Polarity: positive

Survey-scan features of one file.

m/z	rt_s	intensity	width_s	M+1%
662.665	960	4.2e1	16	-
522.506	960	3.7e1	9	-
498.497	960	2.6e1	3	-
357.264	960	2.3e1	5	-
558.507	960	2.2e1	9	-
509.483	960	1.9e1	4	-
535.503	960	1.7e1	4	-
492.461	960	1.6e1	7	-
596.613	960	4.9e1	17	-
616.587	960	4.5e1	8	-
676.681	960	3.6e1	5	-
638.666	960	3.6e1	10	-
635.635	960	2.7e1	6	-
702.687	960	2.2e1	3	-
659.629	960	2.0e1	3	-
511.501	960	1.9e1	10	-
598.647	960	1.8e1	8	-
528.425	960	1.4e1	8	-
624.645	961	3.7e1	4	-
551.551	961	3.1e1	5	-
649.645	961	2.6e1	7	-
556.583	961	2.0e1	5	-
691.502	961	1.7e1	11	-
712.672	961	1.7e1	4	-
513.541	961	1.4e1	5	-
671.623	961	1.4e1	5	-
751.537	961	1.3e1	4	-
595.615	961	3.1e1	7	-
680.708	961	2.1e1	3	-
527.546	961	1.6e1	17	-
559.490	961	1.5e1	4	-
101.014	961	1.3e1	3	-
667.716	961	1.2e1	5	-
623.649	962	2.5e1	6	-
293.294	962	2.4e1	5	-
539.545	962	2.4e1	7	-
684.641	962	2.1e1	3	-
654.597	962	1.8e1	9	-
615.573	962	1.8e1	5	-
593.591	962	5.0e1	6	-
644.620	962	3.2e1	10	-
367.290	962	3.1e1	3	-
633.620	962	3.1e1	11	-
663.486	962	1.8e1	4	-
636.651	963	5.1e1	3	-
141.962	963	4.5e1	12	-
406.340	963	4.5e1	3	-
526.533	963	3.4e1	13	-
186.982	963	2.9e1	4	-
603.565	963	2.9e1	4	-
715.204	963	2.5e1	7	-
658.629	964	3.7e1	13	-
551.539	964	3.6e1	5	-
706.728	964	1.8e1	4	-
518.473	964	1.7e1	6	-
590.575	964	5.0e1	9	-
113.018	964	2.8e1	18	-
611.631	964	2.2e1	5	-
385.300	964	1.9e1	5	-
112.090	964	1.5e1	9	-
241.892	964	1.5e1	4	-
335.276	964	1.2e1	4	-
632.613	965	5.1e1	10	-
510.506	965	4.2e1	8	-
534.507	965	3.7e1	5	-
555.574	965	2.6e1	6	-
542.568	965	2.2e1	5	-
687.670	965	1.6e1	6	-
707.507	965	1.6e1	6	-
526.539	965	4.0e1	6	-
553.560	965	3.1e1	4	-
498.512	965	2.7e1	7	-
506.481	965	2.5e1	3	-
573.513	965	2.1e1	3	-
341.277	965	1.5e1	4	-
693.719	965	1.3e1	5	-
113.967	965	1.2e1	7	-
143.963	966	4.5e1	4	-
636.644	966	4.5e1	3	-
565.553	966	3.4e1	12	-
146.988	966	3.3e1	5	-
653.676	966	1.9e1	7	-
664.464	966	1.3e1	3	-
617.582	966	3.4e1	6	-
512.528	966	3.1e1	4	-
704.708	966	2.8e1	13	-
586.539	966	2.7e1	5	-
681.683	966	1.5e1	3	-
901.728	966	1.2e1	3	-
740.682	966	1.1e1	5	-
638.645	967	4.5e1	7	-
630.601	967	4.0e1	15	-
508.491	967	2.7e1	7	-
599.547	967	2.1e1	3	-
489.347	967	1.5e1	5	-
662.658	967	4.4e1	7	-
646.644	967	4.3e1	5	58
644.612	967	3.5e1	8	-
603.570	967	3.2e1	5	-
549.525	967	2.6e1	8	-
786.594	967	1.9e1	4	-
716.221	967	1.2e1	3	-
101.011	967	1.0e1	4	-
563.546	968	2.9e1	5	-
339.350	968	2.1e1	5	-
684.659	968	1.9e1	5	-
245.885	968	1.7e1	8	-
927.257	968	1.4e1	6	-
335.282	968	1.2e1	4	-
593.591	968	4.5e1	5	-
182.194	968	3.1e1	5	-
680.710	968	2.3e1	5	-
587.534	968	2.2e1	6	-
629.597	968	2.1e1	3	-
631.608	968	2.0e1	4	-
682.628	968	2.0e1	5	-
473.354	968	1.8e1	3	-
526.432	968	1.7e1	5	-
415.306	968	1.4e1	6	-
660.647	969	3.6e1	8	-
310.314	969	3.0e1	3	-
663.658	969	2.5e1	3	-
528.554	969	2.0e1	3	-
558.507	969	1.6e1	3	-
519.463	969	1.5e1	6	-
581.583	969	4.1e1	9	-
575.536	969	3.2e1	8	-
141.989	969	3.0e1	9	-
146.984	969	3.0e1	8	-
357.268	969	3.0e1	11	-
560.519	969	2.9e1	9	-
561.520	969	2.6e1	10	-
556.585	969	2.5e1	4	-
445.326	969	2.5e1	6	-
589.556	969	2.3e1	4	-
791.530	969	2.0e1	5	77
484.493	969	1.5e1	6	-
380.350	969	9.3e0	4	-
524.520	970	4.5e1	22	-
674.660	970	4.4e1	8	-
510.507	970	3.0e1	3	-
635.643	970	2.8e1	11	-
495.469	970	2.1e1	4	-
563.536	970	4.4e1	27	-
664.679	970	3.7e1	9	-
595.601	970	3.6e1	7	-
522.507	970	3.4e1	11	-
589.546	970	2.9e1	4	-
692.706	970	2.8e1	5	-
688.679	970	2.8e1	12	-
511.495	970	1.8e1	6	-
514.544	970	1.5e1	6	-
517.408	970	1.3e1	5	-
105.960	970	1.1e1	7	-
115.968	970	1.0e1	10	-
182.968	971	4.2e1	8	-
676.678	971	3.5e1	5	-
537.529	971	3.1e1	6	-
570.603	971	2.4e1	3	-
520.491	971	2.4e1	3	-
494.479	971	2.2e1	8	-
339.355	971	2.1e1	3	-
497.484	971	1.4e1	4	-
406.338	971	5.0e1	25	-
579.570	971	4.5e1	22	-
319.307	971	4.4e1	4	-
523.501	971	3.5e1	13	-
600.555	971	3.3e1	7	-
583.597	971	3.0e1	5	-
619.595	971	2.8e1	5	-
652.671	971	2.6e1	5	-
569.589	971	2.4e1	6	-
715.207	971	1.9e1	3	-
443.346	971	1.6e1	3	-
902.745	971	1.0e1	5	-
624.650	972	4.1e1	8	-
663.668	972	2.8e1	3	-
528.443	972	1.6e1	2	-
112.088	972	1.5e1	4	-
518.468	972	1.4e1	8	-
607.603	972	3.9e1	8	-
526.532	972	3.2e1	3	-
551.543	972	3.2e1	5	-
642.594	972	2.6e1	6	-
541.554	972	2.5e1	5	-
555.582	972	2.1e1	6	-
598.635	972	1.9e1	8	-
632.614	973	4.9e1	11	-
143.964	973	4.3e1	5	-
672.637	973	3.3e1	9	-
170.102	973	1.4e1	8	-
616.588	973	4.4e1	8	-
581.595	973	3.7e1	7	-
609.624	973	3.5e1	10	-
534.505	973	3.4e1	19	-
668.617	973	1.9e1	4	-
407.342	973	1.7e1	4	-
149.024	973	9.9e0	5	-
171.151	973	9.5e0	6	-
644.621	974	3.8e1	8	-
